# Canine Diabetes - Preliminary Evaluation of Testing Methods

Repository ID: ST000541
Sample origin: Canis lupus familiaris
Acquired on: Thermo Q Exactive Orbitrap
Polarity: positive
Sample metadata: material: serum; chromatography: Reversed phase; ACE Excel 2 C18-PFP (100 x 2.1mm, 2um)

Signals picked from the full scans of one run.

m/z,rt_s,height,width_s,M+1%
202.1069,175,5.7e5,6,10
233.1126,175,1.9e5,5,-
251.0744,175,1.8e5,6,-
294.1540,180,3.8e5,6,11
302.1451,180,7.5e4,5,-
129.0656,180,7.5e4,8,-
158.1538,181,1.3e5,7,-
104.1069,181,1.2e5,219,-
151.0391,182,5.6e5,5,9
124.5152,182,8.2e4,5,-
133.5203,182,8.2e4,5,-
142.9616,184,1.1e5,9,-
127.0753,185,1.1e5,197,-
188.1278,185,6.8e5,7,9
116.1070,186,5.3e5,7,6
126.0272,188,7.4e4,43,-
185.0917,190,5.2e5,6,9
143.0813,190,1.8e5,6,-
156.0653,190,1.6e5,6,-
142.9616,190,1.1e5,5,-
207.0736,190,1.1e5,5,-
113.0597,192,5.4e5,12,6
153.0520,192,5.2e5,8,7
131.0702,192,2.0e5,14,-
85.0648,192,7.7e4,103,-
214.1181,195,2.4e5,5,10
142.9617,196,1.1e5,4,-
131.9296,196,7.4e4,211,-
156.0419,201,1.8e5,133,-
149.9402,202,1.1e5,200,-
82.0263,202,1.0e5,180,-
142.9616,202,1.1e5,8,-
83.0604,203,7.4e5,8,6
187.0970,203,1.2e5,4,-
116.9473,203,8.5e4,187,-
91.0536,203,7.6e4,4,-
385.1355,203,7.4e4,3,-
121.0648,203,7.3e4,7,-
177.9796,203,7.2e4,147,-
275.1093,204,6.9e5,4,11
171.0745,204,5.7e5,4,-
266.0328,204,5.4e5,6,13
147.0437,204,4.6e5,4,9
119.0490,204,4.5e5,4,-
142.0955,204,3.3e5,4,-
210.0830,204,2.9e5,4,-
107.0486,204,2.3e5,6,5
220.0366,204,2.1e5,4,-
363.1537,204,1.9e5,4,20
282.0049,204,1.5e5,6,-
111.0391,204,1.4e5,10,-
226.0450,204,1.3e5,4,-
182.3371,204,9.3e4,4,-
77.0383,204,7.9e4,4,-
181.8212,204,7.8e4,4,-
108.5363,204,9.3e4,7,-
260.1602,204,7.2e4,5,-
168.0629,205,8.2e4,9,-
146.0810,208,1.9e5,9,-
146.1174,208,1.8e5,5,-
212.1026,212,8.3e4,6,-
234.0847,212,7.4e4,6,-
142.9617,215,1.1e5,13,-
175.0397,215,7.3e4,6,-
105.0032,216,2.7e5,84,-
142.9612,218,9.9e4,6,-
186.1121,220,1.6e5,6,-
282.1191,222,4.4e5,6,12
169.0468,222,2.5e5,6,-
147.0649,222,2.3e5,6,-
122.5282,222,1.9e5,6,-
164.0915,222,1.3e5,6,-
164.0736,225,9.4e5,5,7
125.0025,225,2.8e5,188,-
142.9614,226,1.0e5,9,-
166.0472,229,1.1e5,6,-
221.0915,230,3.4e5,6,12
210.0732,230,1.1e5,5,-
203.0811,230,7.7e4,6,-
172.1190,233,8.0e4,5,-
139.9820,238,6.9e5,252,-
142.9616,239,1.1e5,18,15
192.1591,239,1.4e5,9,10
141.0519,244,2.7e5,6,-
176.0737,244,2.5e5,7,7
235.1184,244,2.2e5,7,14
148.0965,244,8.8e4,7,-
139.0865,245,1.2e5,7,-
121.0719,247,2.1e5,83,-
326.9725,248,8.6e4,13,-
234.9643,248,8.4e4,14,-
264.9683,249,2.8e5,13,7
287.9843,249,1.9e5,12,9
292.9631,249,7.7e4,14,-
269.9737,250,1.0e5,13,-
126.0661,252,1.5e5,7,-
242.1130,252,8.4e4,5,-
262.0374,253,1.3e5,9,11
172.0965,253,2.1e5,7,10
142.9617,253,9.4e4,10,17
139.0362,254,1.1e5,6,-
190.1070,254,9.9e4,7,-
275.1094,256,7.5e4,7,-
173.0781,258,8.3e5,6,7
151.0963,258,3.3e5,7,8
168.1227,258,1.1e5,7,-
196.1540,258,9.6e4,7,-
155.0812,259,2.8e5,8,8
102.5182,262,7.8e4,202,-
142.9618,263,1.1e5,16,-
233.1127,264,9.4e4,7,-
164.9479,265,2.2e5,253,-
153.9556,265,1.2e5,185,-
203.1386,267,1.6e5,7,-
200.9720,269,1.3e5,188,-
97.0076,272,1.8e5,186,-
81.0142,273,9.0e4,209,-
83.0216,275,4.4e5,85,-
157.9736,275,2.2e5,303,-
139.0865,275,7.4e4,8,-
126.0271,276,8.2e4,36,-
142.9615,277,1.2e5,11,12
152.9469,282,9.7e4,162,-
114.9709,282,8.9e4,204,-
173.0431,283,2.0e5,7,-
151.0612,283,1.7e5,7,-
99.0033,284,3.7e5,202,-
152.9972,285,2.4e5,187,-
163.0029,285,1.1e5,135,-
187.9638,285,1.1e5,191,-
134.9867,286,2.6e5,199,-
132.9980,288,9.1e4,184,-
193.0679,288,1.1e5,7,-
226.1044,290,5.9e5,9,9
83.0604,290,5.2e5,15,-
85.0282,290,2.9e5,26,-
106.9919,290,2.4e5,199,-
97.0284,290,1.6e5,57,-
88.5248,290,1.5e5,198,-
190.0020,290,9.6e4,192,-
163.9400,290,8.6e4,188,-
144.0653,291,2.1e5,16,-
187.9864,291,1.0e5,203,-
142.9618,291,1.1e5,23,-
86.9927,292,1.1e5,202,-
138.9913,292,9.5e4,180,-
134.9577,292,8.5e4,183,-
166.9861,294,3.2e5,181,-
100.1118,295,1.1e5,10,-
174.9846,295,7.7e4,183,-
153.0656,296,8.7e4,8,-
141.9777,299,9.0e4,225,-
100.0756,301,1.6e5,22,-
142.9616,303,9.5e4,12,-
83.0216,306,4.5e5,49,-
116.9661,307,5.4e5,201,-
144.9609,308,1.4e5,190,-
185.0918,311,1.1e5,8,-
176.9803,313,1.3e5,202,-
106.9631,313,8.2e4,186,-
130.0165,314,7.8e4,199,-
189.1229,316,7.8e4,8,-
105.0032,317,2.9e5,115,-
79.5195,318,1.6e5,198,-
126.9980,319,4.3e5,201,-
161.9689,319,1.9e5,193,-
164.9704,319,9.9e4,183,-
159.0286,323,1.1e5,8,-
142.9617,323,1.0e5,21,-
167.5438,323,9.9e4,8,-
258.1079,331,1.2e5,8,-
112.0505,331,1.1e5,8,-
126.0271,331,8.8e4,42,-
128.0191,332,4.8e5,278,-
222.0789,338,1.2e5,8,-
90.0197,339,8.6e4,198,-
141.0714,339,8.5e4,53,-
129.0547,340,1.1e5,42,-
152.0704,341,4.7e5,7,8
270.1193,341,1.7e5,6,11
314.1086,341,1.3e5,6,-
108.5364,341,9.3e4,7,-
352.0558,342,1.6e5,6,13
167.9768,343,1.1e5,220,-
142.9618,345,9.6e4,14,-
129.0440,346,2.5e5,6,-
117.5361,346,1.8e5,6,-
108.5307,346,7.6e4,7,-
199.1074,347,3.3e5,6,11
120.0387,347,1.8e5,6,-
226.1546,347,1.6e5,5,-
122.0191,347,5.5e5,245,-
169.0468,348,1.6e5,5,-
142.9619,349,7.6e4,25,-
88.5209,350,9.1e4,221,-
222.0790,352,2.3e5,6,8
176.0130,352,1.1e5,67,-
104.5233,352,7.8e4,100,-
150.0140,352,6.0e5,86,-
120.0236,352,4.0e5,245,-
148.0183,352,1.8e5,222,-
90.9766,352,1.2e5,220,-
134.0447,352,1.1e5,37,-
220.0997,352,8.3e4,4,-
158.0027,353,6.2e5,82,-
247.1282,353,5.2e5,5,10
248.1486,353,1.9e5,4,-
119.0010,353,1.3e5,27,-
137.0456,353,1.2e5,5,-
90.5026,354,8.6e4,14,-
431.3868,355,7.0e5,7,26
157.1697,355,5.9e5,6,9
132.0034,355,2.8e5,132,-
128.6409,355,1.7e5,6,-
256.2743,355,1.7e5,6,-
146.1505,355,1.1e5,7,43
120.1277,355,1.0e5,7,-
227.1878,355,9.6e4,5,-
102.0130,355,8.5e4,42,-
141.6487,355,7.2e4,6,-
140.1432,356,2.8e5,6,-
85.0885,356,1.0e5,6,-
211.0021,356,7.8e4,35,-
198.2823,356,8.4e4,9,-
203.0223,357,1.8e5,6,18
117.5360,357,1.2e5,6,-
221.0327,357,1.1e5,6,-
129.5458,357,7.4e4,6,-
129.0440,358,7.3e5,6,-
120.0387,358,2.4e5,6,-
79.5195,358,1.2e5,24,-
244.0489,358,9.5e4,6,-
140.5520,358,9.3e4,6,-
204.0607,358,8.2e4,6,-
227.1385,359,2.1e5,6,13
178.0530,359,1.9e5,5,-
140.0453,360,5.8e5,4,-
272.0871,360,5.0e5,4,-
189.1231,360,2.6e5,4,-
230.1388,360,2.1e5,4,-
180.9894,360,2.0e5,67,-
257.1125,360,1.2e5,4,-
273.0939,360,1.0e5,4,-
318.0924,360,9.3e4,4,-
195.9679,360,9.2e4,110,-
130.0079,361,3.2e5,86,-
77.9986,361,8.1e4,12,-
149.0709,362,8.4e4,4,-
90.0551,364,4.0e5,56,-
199.9962,364,1.0e5,90,-
131.9741,365,1.3e5,260,-
89.5067,366,2.9e5,11,-
215.1387,366,1.2e5,5,-
163.0262,366,8.5e5,3,11
332.2486,366,4.3e5,4,29
408.1480,366,3.8e5,4,-
353.0396,366,3.8e5,4,-
308.5742,366,3.6e5,3,-
133.0494,366,3.5e5,4,-
154.0208,366,3.5e5,3,-
314.1451,366,3.4e5,4,-
257.0455,366,2.7e5,3,-
307.0431,366,2.3e5,5,-
195.0473,366,2.0e5,4,-
271.1032,366,1.3e5,3,-
394.0662,366,1.3e5,3,-
369.0126,366,1.2e5,4,-
327.1403,366,1.2e5,3,-
315.0931,366,8.2e4,3,-
371.0510,366,8.1e4,4,-
328.1244,367,6.5e5,3,-
100.0327,367,5.5e5,106,-
248.1486,367,4.3e5,2,-
124.0755,367,1.1e5,4,-
108.5365,367,9.5e4,4,-
135.1015,367,8.1e4,5,-
157.0833,368,3.8e5,4,-
256.0971,369,1.9e5,4,-
210.0791,369,1.0e5,5,-
195.1125,369,9.6e4,3,-
262.1279,369,2.0e5,3,-
157.1333,369,1.0e5,7,-
230.1383,371,3.2e5,4,-
171.1123,372,1.8e5,5,-
144.1017,372,8.7e4,4,-
142.1223,372,8.0e4,3,-
279.1002,373,5.1e5,4,-
125.0596,373,1.7e5,4,-
183.0622,373,1.2e5,3,-
143.0702,373,1.0e5,6,-
129.5361,373,9.0e4,3,-
195.9932,373,8.2e4,27,-
77.9986,374,1.5e5,16,-
129.9789,374,1.1e5,222,-
90.5063,374,8.9e4,7,-
146.1170,374,8.0e4,3,-
77.0383,375,6.2e5,3,-
322.0541,375,4.3e5,3,-
121.0774,375,1.7e5,4,-
109.0744,375,1.2e5,2,-
121.0649,375,1.2e5,4,-
250.0379,376,9.0e5,4,10
107.0489,376,6.9e5,4,-
89.5067,376,5.0e5,10,-
91.0535,376,4.2e5,4,-
166.3093,376,3.5e5,3,-
165.8604,376,3.2e5,4,-
79.0540,376,2.8e5,4,-
210.0505,376,2.7e5,4,-
156.1374,376,2.5e5,5,-
104.0617,376,2.2e5,4,-
125.0976,376,1.9e5,3,-
190.0855,376,1.8e5,4,-
155.0797,376,1.7e5,3,-
369.1108,376,1.6e5,4,-
118.0650,376,1.6e5,4,-
266.0103,376,1.5e5,4,-
148.0755,376,1.5e5,4,-
74.0234,376,1.4e5,3,-
173.1025,376,9.6e4,4,-
102.1276,376,7.2e5,11,8
111.5408,376,2.6e5,7,-
366.1400,376,1.3e5,3,-
83.5169,376,1.1e5,6,-
84.0637,377,3.1e5,7,-
126.9896,377,1.6e5,340,-
191.1383,377,1.0e5,2,-
199.2116,377,8.7e4,4,-
118.1226,378,5.5e5,5,6
162.9977,378,4.3e5,114,-
101.5276,378,2.0e5,88,-
172.9561,378,1.8e5,114,-
108.5365,378,1.2e5,4,-
190.9926,378,1.1e5,98,-
132.0203,379,1.4e5,3,-
125.0234,379,1.2e5,3,-
120.5124,379,1.2e5,3,-
341.0106,379,9.6e4,6,-
129.0545,379,8.3e4,14,-
129.0657,379,8.1e4,75,-
271.0918,379,2.3e5,3,-
82.5371,380,6.7e5,113,-
108.0808,380,1.2e5,12,-
186.0506,381,2.1e5,4,-
176.9715,381,1.7e5,333,-
154.0574,381,1.4e5,3,-
165.5653,381,1.1e5,3,-
533.1596,382,6.9e5,2,-
257.0988,382,4.0e5,3,-
395.1529,382,3.8e5,4,15
141.0532,382,3.8e5,4,-
186.9559,382,2.8e5,146,-
302.0976,382,2.5e5,3,-
172.1691,382,1.0e5,3,-
294.0478,382,9.4e4,5,-
161.0918,383,1.9e5,4,-
328.1380,383,7.9e4,4,-
195.0648,383,2.7e5,3,-
211.1071,383,1.1e5,2,-
167.9768,384,7.5e4,27,-
222.0790,385,1.2e5,3,-
216.1225,386,4.8e5,3,-
123.0803,387,3.5e5,9,-
157.1333,387,2.9e5,4,-
146.1173,387,4.8e5,4,-
185.6264,387,2.8e5,6,21
117.0908,387,1.1e5,7,-
219.1334,388,1.5e5,4,-
90.9766,388,1.2e5,81,-
128.0543,389,9.0e4,8,-
116.5464,389,8.8e4,10,-
180.1015,390,6.2e5,4,-
136.0755,390,5.1e5,3,-
163.0863,390,1.6e5,3,-
115.0388,390,1.5e5,5,-
231.0733,390,1.5e5,3,-
120.0439,390,1.3e5,3,-
94.0649,390,1.2e5,3,-
146.0596,390,9.4e4,4,-
293.0435,390,9.2e4,3,-
216.0991,390,8.0e4,5,-
255.0970,390,7.7e4,3,-
202.1433,391,7.8e5,3,12
102.0077,391,7.9e4,7,-
160.0965,391,7.5e4,2,-
140.1067,391,1.8e5,9,-
214.1432,391,1.1e5,3,-
152.1279,391,1.1e5,7,-
83.0373,391,7.9e4,47,-
150.0911,391,7.8e4,3,-
90.5067,392,8.5e4,10,-
247.1282,393,1.8e5,3,-
90.5482,393,1.1e5,30,-
83.5169,393,1.1e5,23,-
186.1484,394,1.5e5,5,-
143.0394,395,4.3e5,102,-
129.0544,395,7.9e4,6,-
83.0380,395,7.9e4,4,-
267.0766,396,2.7e5,2,-
245.0948,396,1.5e5,3,-
